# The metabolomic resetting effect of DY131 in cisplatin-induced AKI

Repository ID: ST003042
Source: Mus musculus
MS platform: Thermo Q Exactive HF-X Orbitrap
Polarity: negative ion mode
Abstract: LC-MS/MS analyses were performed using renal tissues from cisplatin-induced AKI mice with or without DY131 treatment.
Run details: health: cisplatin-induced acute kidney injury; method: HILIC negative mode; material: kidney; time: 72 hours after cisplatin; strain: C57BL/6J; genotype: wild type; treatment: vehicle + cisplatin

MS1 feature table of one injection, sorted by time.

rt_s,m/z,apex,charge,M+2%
245,177.039,3.8e4,-,-
247,89.255,7.9e4,-,-
247,172.097,2.9e4,-,-
247,234.975,1.9e4,-,-
248,614.403,1.6e5,-,-
248,145.049,1.5e5,-,-
248,197.042,8.7e4,-,-
248,109.039,7.7e4,-,-
248,95.024,7.6e4,-,-
248,226.996,7.2e4,-,-
248,325.089,5.7e4,-,-
250,99.007,1.6e5,-,-
250,142.997,5.4e4,-,-
250,132.867,2.9e4,-,-
250,232.028,2.6e4,-,-
250,207.050,1.8e4,-,-
251,274.093,1.0e5,-,-
251,468.103,2.8e4,-,-
251,240.098,2.0e4,-,-
251,320.012,1.6e4,-,-
252,469.099,9.5e4,-,-
252,133.015,8.8e4,-,-
252,301.157,4.4e4,-,-
252,461.751,3.6e4,-,-
252,158.081,3.3e4,-,-
253,146.965,2.2e5,-,-
253,302.055,1.2e5,-,-
253,451.089,1.1e5,1,-
253,254.015,1.0e5,-,-
253,216.124,9.0e4,-,-
253,211.081,3.7e4,-,-
254,73.028,5.4e4,-,-
254,202.026,3.5e4,-,-
254,450.092,3.1e4,-,-
255,214.108,1.1e5,-,-
255,149.044,2.9e4,-,-
255,284.267,2.3e4,-,-
255,224.052,1.3e4,-,-
255,290.001,3.6e4,-,-
255,236.004,3.2e4,-,-
255,173.985,3.0e4,-,-
255,250.144,1.7e4,-,-
256,109.051,7.2e4,-,-
256,204.052,3.7e4,-,-
256,191.978,3.1e4,-,-
256,293.176,2.7e4,-,-
256,297.243,2.2e4,-,-
256,181.050,1.5e4,-,-
257,130.086,8.1e4,-,-
257,415.196,6.4e4,-,-
257,158.909,3.3e4,-,-
257,74.024,3.3e4,-,-
257,158.045,3.0e4,-,-
257,274.024,2.4e4,-,-
258,140.034,3.2e4,-,-
258,93.033,3.1e4,-,-
259,220.064,4.5e4,-,-
259,86.024,4.4e4,-,-
259,269.066,3.4e4,-,-
260,185.056,6.5e4,-,-
260,218.006,6.1e4,-,-
260,568.268,4.6e4,-,-
261,544.267,2.6e5,1,-
261,242.077,1.7e5,-,-
261,129.029,9.6e4,-,-
262,174.076,1.7e5,-,-
262,109.039,6.8e4,-,-
262,137.034,3.2e4,-,-
263,92.024,3.4e4,-,-
263,328.040,3.1e4,-,-
264,177.033,2.0e5,-,-
264,306.057,1.3e5,-,-
264,152.034,1.3e5,-,-
264,319.139,8.3e4,-,-
264,218.041,7.9e4,-,-
264,200.092,5.1e4,-,-
264,167.012,4.7e4,-,-
264,173.081,2.6e4,-,-
264,225.149,2.4e4,-,-
265,230.102,9.0e4,-,-
265,177.979,6.4e4,-,-
265,199.071,5.5e4,-,-
265,221.066,3.9e4,-,-
265,520.268,3.2e4,-,-
265,297.152,2.5e4,-,-
265,210.017,2.4e4,-,-
265,293.175,2.4e4,-,-
265,227.201,2.1e4,-,-
265,136.862,1.4e4,-,-
266,96.959,1.5e5,-,-
266,129.018,8.7e4,-,-
266,288.017,7.3e4,-,-
266,206.154,4.5e4,-,-
266,82.953,3.6e4,-,-
266,282.251,2.4e4,-,-
266,325.183,2.2e4,-,-
267,114.001,8.2e4,-,-
267,94.979,8.1e4,-,-
267,307.103,7.2e4,-,-
267,597.304,5.7e4,-,-
267,103.980,3.6e4,-,-
267,134.893,2.3e4,-,-
267,168.102,1.5e4,-,-
267,328.184,1.4e4,-,-
268,116.933,2.0e5,-,-
268,202.107,7.4e4,-,-
268,160.039,2.6e4,-,-
268,348.130,1.5e4,-,-
268,595.288,2.0e5,-,-
268,174.076,8.7e4,-,-
268,522.284,5.4e4,-,-
268,238.021,4.9e4,-,-
268,437.265,2.6e4,-,-
268,160.910,2.6e4,-,-
269,126.018,9.2e4,-,-
269,206.048,6.5e4,-,-
269,82.029,2.5e4,-,-
269,226.083,1.4e4,-,-
270,88.039,1.7e5,-,-
270,179.055,4.4e4,-,-
270,184.060,2.0e4,-,-
270,423.125,1.8e4,-,-
270,415.067,1.5e4,-,-
270,190.036,1.4e4,-,-
271,496.268,1.0e5,-,-
271,643.287,9.5e4,-,-
271,170.045,8.1e4,-,-
271,308.077,2.7e4,-,-
271,383.076,2.1e4,-,-
271,149.944,2.0e4,-,-
271,216.087,1.3e4,-,-
272,619.288,2.1e5,-,-
272,140.034,1.8e5,-,-
272,86.006,7.4e4,-,-
272,114.018,6.1e4,-,-
272,179.037,5.4e4,-,-
272,402.070,4.3e4,-,-
272,172.957,2.9e4,-,-
272,455.080,2.0e4,-,-
273,164.034,2.7e4,-,-
273,239.077,2.7e4,-,-
273,409.235,2.6e4,-,-
273,193.994,1.9e4,-,-
273,234.098,9.4e3,-,-
274,109.051,6.6e4,-,-
274,203.022,5.8e4,-,-
274,482.288,2.4e4,-,-
274,219.977,1.9e4,-,-
275,283.077,1.7e5,-,-
275,146.023,4.3e4,-,-
275,345.039,2.9e4,-,-
275,220.082,2.0e4,-,-
275,211.082,1.3e4,-,-
276,256.058,8.6e4,-,-
276,218.006,7.6e4,-,-
276,134.864,2.9e4,-,-
276,299.005,1.4e4,-,-
276,374.992,1.3e4,-,-
277,571.287,1.6e5,-,-
277,183.015,7.7e4,-,-
277,192.958,1.5e4,-,-
278,222.098,1.1e5,-,-
278,285.093,8.6e4,-,-
278,258.074,3.9e4,-,-
279,87.019,2.5e5,-,-
279,274.002,2.6e4,-,-
279,162.055,2.3e4,-,-
279,242.051,1.7e4,-,-
280,118.040,3.1e4,-,-
280,158.081,2.9e4,-,-
280,215.032,1.9e4,-,-
280,219.007,1.7e4,-,-
282,132.867,3.7e4,-,-
282,253.092,1.9e4,-,-
282,236.992,1.5e4,-,-
283,160.060,1.8e5,-,-
283,270.007,3.3e4,-,-
283,293.175,2.1e4,-,-
283,163.024,2.0e4,-,-
283,199.169,2.0e4,-,-
284,324.094,9.1e4,-,-
284,166.050,7.1e4,-,-
284,246.074,3.4e4,-,-
284,263.077,3.4e4,-,-
284,214.832,1.2e4,-,-
284,147.044,2.3e5,-,-
284,183.015,6.6e4,-,-
284,178.050,4.4e4,-,-
284,237.973,1.9e4,-,-
285,185.056,2.1e5,-,-
285,328.981,2.0e5,-,-
285,78.958,1.3e5,-,-
285,95.951,1.1e5,-,-
285,120.037,1.1e5,-,-
285,129.055,8.5e4,-,-
285,191.019,7.9e4,-,-
285,173.985,4.4e4,-,-
285,229.082,4.0e4,-,-
285,80.964,2.9e4,-,-
285,82.953,2.8e4,-,-
285,212.067,2.2e4,-,-
286,150.041,1.7e5,-,-
286,286.002,1.1e5,-,-
286,125.899,1.1e5,-,-
286,116.070,9.2e4,-,-
286,95.024,9.1e4,-,-
286,256.236,6.3e4,-,-
286,311.168,3.4e4,-,-
287,123.901,2.5e5,-,-
287,126.030,5.7e4,-,-
287,127.896,4.1e4,-,-
287,91.028,3.6e4,-,-
288,124.039,7.5e4,-,-
288,146.081,7.3e4,-,-
288,272.098,6.3e4,-,-
288,253.217,3.2e4,-,-
289,260.077,2.1e5,-,-
289,288.076,1.9e5,-,-
289,129.678,9.2e4,-,-
290,212.090,1.5e5,-,-
290,297.243,2.9e4,-,-
291,208.118,2.0e5,-,-
291,198.089,5.6e4,-,-
292,125.034,4.6e4,-,-
292,108.044,2.3e4,-,-
293,193.034,1.9e4,-,-
294,120.011,2.0e5,-,-
294,316.116,5.0e4,-,-
294,284.267,4.3e4,-,-
294,145.007,4.2e4,-,-
294,227.139,3.7e4,-,-
294,163.024,2.7e4,-,-
295,172.060,1.1e5,-,-
295,190.995,7.0e4,-,-
295,78.958,6.4e4,-,-
295,250.963,4.4e4,-,-
295,118.040,3.4e4,-,-
296,304.097,2.0e5,-,-
296,112.998,7.3e4,-,-
296,100.003,3.8e4,-,-
296,204.033,2.5e4,-,-
297,139.025,1.1e5,-,-
297,122.023,9.3e4,-,-
297,185.081,3.8e4,-,-
297,156.066,3.7e4,-,-
298,341.083,2.3e5,-,-
298,125.899,1.1e5,-,-
298,314.064,7.4e4,-,-
298,327.181,4.4e4,-,-
298,219.007,2.9e4,-,-
298,316.061,2.6e4,-,-
298,186.112,1.8e4,-,-
299,74.024,4.0e4,-,-
299,132.867,3.9e4,-,-
299,221.066,3.6e4,-,-
299,289.079,2.0e4,-,-
299,82.029,1.8e4,-,-
299,209.045,1.4e4,-,-
301,150.055,3.1e4,-,-
301,342.087,2.7e4,-,-
302,181.047,1.5e5,-,-
302,126.030,5.3e4,-,-
302,147.945,4.4e4,-,-
302,146.024,3.7e4,-,-
302,159.048,3.2e4,-,-
302,219.976,2.6e4,-,-
302,160.910,2.4e4,-,-
303,174.076,3.9e4,-,-
303,402.089,2.2e4,-,-
303,283.078,1.5e4,-,-
304,272.062,9.9e4,-,-
305,142.050,1.3e5,-,-
305,299.072,1.2e5,1,-
305,232.118,1.1e5,-,-
305,149.943,2.8e4,-,-
306,174.991,1.0e5,-,-
306,254.014,7.5e4,-,-
306,245.043,4.9e4,-,-
306,127.896,4.5e4,-,-
306,284.267,2.2e4,-,-
306,359.014,2.2e4,-,-
306,247.040,1.7e4,-,-
306,325.184,1.7e4,-,-
306,225.149,1.7e4,-,-
307,187.108,6.5e4,-,-
307,137.023,4.4e4,-,-
307,220.995,4.2e4,-,-
307,374.991,3.8e4,-,-
307,234.975,3.4e4,-,-
307,185.081,2.8e4,-,-
307,236.004,1.5e4,-,-
308,146.965,2.0e5,-,-
308,154.036,4.5e4,-,-
308,197.042,4.3e4,-,-
308,108.044,1.2e4,-,-
309,139.025,1.1e5,-,-
309,267.073,3.6e4,-,-
309,303.232,2.7e4,-,-
309,102.018,1.4e5,-,-
309,306.033,5.3e4,-,-
309,109.039,4.2e4,-,-
309,290.055,2.0e4,-,-
309,192.066,1.6e4,-,-
310,244.066,1.1e5,-,-
310,219.044,6.2e4,-,-
310,145.049,3.0e4,-,-
310,192.958,2.0e4,-,-
311,369.121,6.2e4,-,-
312,137.034,6.4e4,-,-
312,212.067,3.9e4,-,-
312,168.102,2.0e4,-,-
313,340.124,2.2e5,-,-
313,144.029,2.0e5,-,-
313,120.037,1.3e5,-,-
313,122.975,1.2e5,-,-
313,218.006,1.1e5,-,-
313,366.108,1.1e5,-,-
313,328.106,5.4e4,-,-
313,82.953,3.0e4,-,-
313,276.018,2.2e4,-,-
314,88.003,1.7e5,-,-
314,78.958,1.3e5,-,-
314,152.995,1.3e5,-,-
314,188.055,9.6e4,-,-
314,240.080,8.9e4,-,-
316,171.102,1.2e5,-,-
317,106.980,2.7e5,-,-
317,346.990,1.3e5,-,-
317,286.977,7.2e4,-,-
318,501.047,2.3e5,-,-
318,94.980,1.4e5,-,-
318,157.122,9.0e4,-,-
318,80.964,6.8e4,-,-
319,281.996,1.9e5,-,-
319,310.036,1.6e5,-,-
319,279.233,1.5e5,-,-
319,187.025,1.4e5,-,-
319,359.050,7.5e4,-,-
320,178.050,6.4e4,-,-
320,271.004,2.6e5,-,-
320,364.091,9.5e4,-,-
320,158.909,4.8e4,-,-
321,260.023,1.6e5,-,-
321,122.975,1.1e5,-,-
321,125.899,1.0e5,-,-
321,144.029,8.3e4,-,-
321,191.019,5.4e4,-,-
322,286.024,1.2e5,-,-
322,420.040,8.9e4,-,-
322,110.024,8.9e4,-,-
323,366.108,1.4e5,-,-
323,102.055,7.8e4,-,-
323,311.169,5.1e4,-,-
323,327.180,5.1e4,-,-
324,85.028,2.6e5,-,-
324,131.034,1.9e5,-,-
324,149.044,1.9e5,-,-
324,105.018,1.7e5,-,-
324,71.013,1.5e5,-,-
324,182.031,8.6e4,-,-
324,166.050,6.9e4,-,-
324,95.951,6.5e4,-,-
324,237.091,6.2e4,-,-
324,192.033,5.7e4,-,-
324,198.074,5.0e4,-,-
324,221.066,4.4e4,-,-
325,196.001,1.2e5,-,-
325,202.025,4.4e4,-,-
326,150.041,1.1e5,-,-
326,145.049,4.3e4,-,-
326,163.024,4.1e4,-,-
326,206.154,4.1e4,-,-
326,133.013,3.8e4,-,-
326,276.072,3.7e4,-,-
326,190.036,2.9e4,-,-
327,123.901,2.1e5,-,-
327,208.984,5.6e4,-,-
327,302.072,5.4e4,-,-
327,177.039,5.3e4,-,-
327,172.097,2.1e4,-,-
327,93.033,1.8e4,-,-
328,167.012,4.2e4,-,-
328,94.029,3.9e4,-,-
328,207.063,2.3e4,-,-
329,132.029,5.2e4,-,-
329,254.015,4.9e4,-,-
329,259.012,3.1e4,-,-
329,288.061,3.0e4,-,-
330,146.045,1.4e5,-,-
330,199.968,7.8e4,-,-
330,96.968,6.9e4,-,-
330,174.991,6.8e4,-,-
330,315.081,5.2e4,-,-
330,359.051,3.3e4,-,-
330,140.034,3.0e4,-,-
330,197.042,2.9e4,-,-
330,295.228,2.2e4,-,-
331,309.170,3.5e4,-,-
331,336.024,2.6e4,-,-
331,132.867,2.1e4,-,-
